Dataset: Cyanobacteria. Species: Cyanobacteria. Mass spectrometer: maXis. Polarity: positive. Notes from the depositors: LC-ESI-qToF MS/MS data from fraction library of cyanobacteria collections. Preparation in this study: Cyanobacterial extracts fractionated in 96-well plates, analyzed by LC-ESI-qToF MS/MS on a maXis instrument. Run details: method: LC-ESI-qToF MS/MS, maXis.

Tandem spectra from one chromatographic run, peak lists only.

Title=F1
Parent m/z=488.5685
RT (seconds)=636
57.0380,8
175.8062,8
212.1642,9
216.9217,9
222.9468,9
226.2091,10
226.9552,9
242.1604,9
242.2119,29
270.2415,100
271.2437,34
282.8190,8
282.8860,9
284.8238,8
294.7861,9
298.2697,11
299.2890,8
326.3026,15
344.8863,8
377.1984,8
423.0620,11
429.9412,10
442.7769,11
469.1136,9
471.7924,8
477.3686,10
486.3562,8
486.4179,8
$$$$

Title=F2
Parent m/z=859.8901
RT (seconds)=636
135.0040,8
158.9693,10
181.0397,7
191.7838,7
226.9470,30
228.9498,8
247.1621,7
262.0359,11
306.9349,8
320.8693,7
362.9258,8
371.1245,7
388.8972,7
438.5028,8
439.1582,8
441.0952,8
441.2953,100
442.2159,8
442.2979,24
443.3068,13
456.8257,12
460.2132,7
495.5659,8
500.2175,7
522.5876,12
582.2607,8
624.8438,8
719.8364,8
$$$$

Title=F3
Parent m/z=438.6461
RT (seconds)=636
184.8860,46
186.8854,61
242.2923,47
252.8759,53
301.2165,45
342.0025,39
362.3372,47
369.1377,44
371.1653,83
372.1642,100
389.8318,51
408.2467,46
421.0466,39
425.3489,70
435.4090,40
436.0528,45
436.1965,35
436.3853,44
436.7387,40
$$$$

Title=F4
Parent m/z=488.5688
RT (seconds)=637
145.8705,6
199.8246,7
203.0357,6
214.1778,10
216.9236,6
226.9505,7
242.1446,8
242.2088,4
259.0293,8
269.1113,8
270.2415,100
287.8438,6
288.9150,11
298.2743,7
306.8160,7
326.3064,19
352.2791,5
352.8097,5
354.8959,6
362.9432,6
421.7896,6
428.3043,6
429.3427,6
442.7010,7
456.3685,7
483.1199,6
485.3061,5
$$$$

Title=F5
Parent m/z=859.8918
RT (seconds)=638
158.9653,6
173.1277,4
185.0671,4
195.0546,4
195.1380,4
226.9489,11
252.8776,4
277.8910,4
294.9387,7
298.2362,4
309.2852,4
316.1576,4
326.8756,4
358.4384,4
365.2099,4
371.1649,4
377.2714,4
430.9260,5
431.9111,4
439.5227,4
441.2118,5
441.2954,100
442.2968,28
443.3028,7
445.2587,4
456.8337,4
693.4571,4
707.6299,4
$$$$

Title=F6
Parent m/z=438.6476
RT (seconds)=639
129.0480,50
135.0061,35
140.9853,44
208.9273,53
226.9482,40
235.9179,59
238.8981,38
254.8751,41
302.7654,40
315.1747,50
360.3246,38
371.1599,100
381.2823,44
399.1944,51
406.2193,50
409.2381,38
423.0329,39
430.6631,42
436.1965,37
436.3248,47
$$$$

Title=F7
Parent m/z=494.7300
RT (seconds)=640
188.1032,5
226.9502,22
242.2818,5
270.2405,27
270.3104,8
271.2449,8
288.9184,5
294.9380,6
326.3099,5
362.9241,9
492.4012,100
492.5499,10
$$$$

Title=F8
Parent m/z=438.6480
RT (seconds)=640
91.9226,46
147.9955,37
182.0127,33
202.9677,42
214.2538,35
242.0610,39
306.9415,38
309.1732,35
315.1614,39
316.8372,44
336.3329,46
371.1596,100
372.9550,43
396.3449,31
406.7118,46
435.7865,23
436.2979,41
436.3849,31
$$$$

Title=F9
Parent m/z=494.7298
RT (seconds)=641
90.9749,5
158.9634,9
214.1779,5
226.9503,69
242.2847,7
270.2395,21
271.2455,6
272.2509,7
342.1458,5
362.9245,16
427.0945,5
452.4744,7
453.4716,7
492.0793,5
492.3045,5
492.4013,100
492.4736,7
492.5466,8
492.8223,7
493.2231,10
$$$$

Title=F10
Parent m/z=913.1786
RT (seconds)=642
187.9968,9
226.9505,10
231.1015,8
243.0218,8
306.8905,11
362.9167,9
367.2664,8
371.1626,8
430.9135,8
441.2932,45
442.2990,26
492.4030,15
493.4047,12
494.2933,8
494.3773,17
494.5663,100
495.5685,93
496.5714,13
529.8063,13
579.2606,8
645.4946,8
652.4750,9
680.4080,8
683.3556,8
775.4714,8
866.0048,10
909.6551,15
911.5916,16
$$$$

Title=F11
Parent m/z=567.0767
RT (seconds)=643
130.1582,5
158.9624,17
194.1138,6
226.9508,100
227.9553,8
227.9783,6
288.9287,6
294.9384,27
295.9317,5
306.8930,6
316.1836,5
329.2005,5
339.2077,7
362.9271,82
364.9077,6
366.2453,5
369.2637,5
397.2926,8
430.9114,58
432.9198,7
472.2045,5
532.8752,5
548.4648,7
548.5236,8
550.4733,5
564.4326,8
564.6034,8
564.8618,5
$$$$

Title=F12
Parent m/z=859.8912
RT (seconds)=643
158.9606,9
197.1838,6
226.9487,13
236.8022,6
243.9379,5
255.8750,5
257.0668,6
309.2680,7
315.1785,7
317.9010,5
371.1781,6
392.2004,6
398.8926,5
399.0635,7
430.9296,6
438.4998,22
439.4883,7
439.5148,9
441.2955,100
442.3005,27
443.3078,5
522.5933,10
523.6024,7
527.2904,8
532.5904,8
661.4826,5
748.5190,5
772.6262,7
$$$$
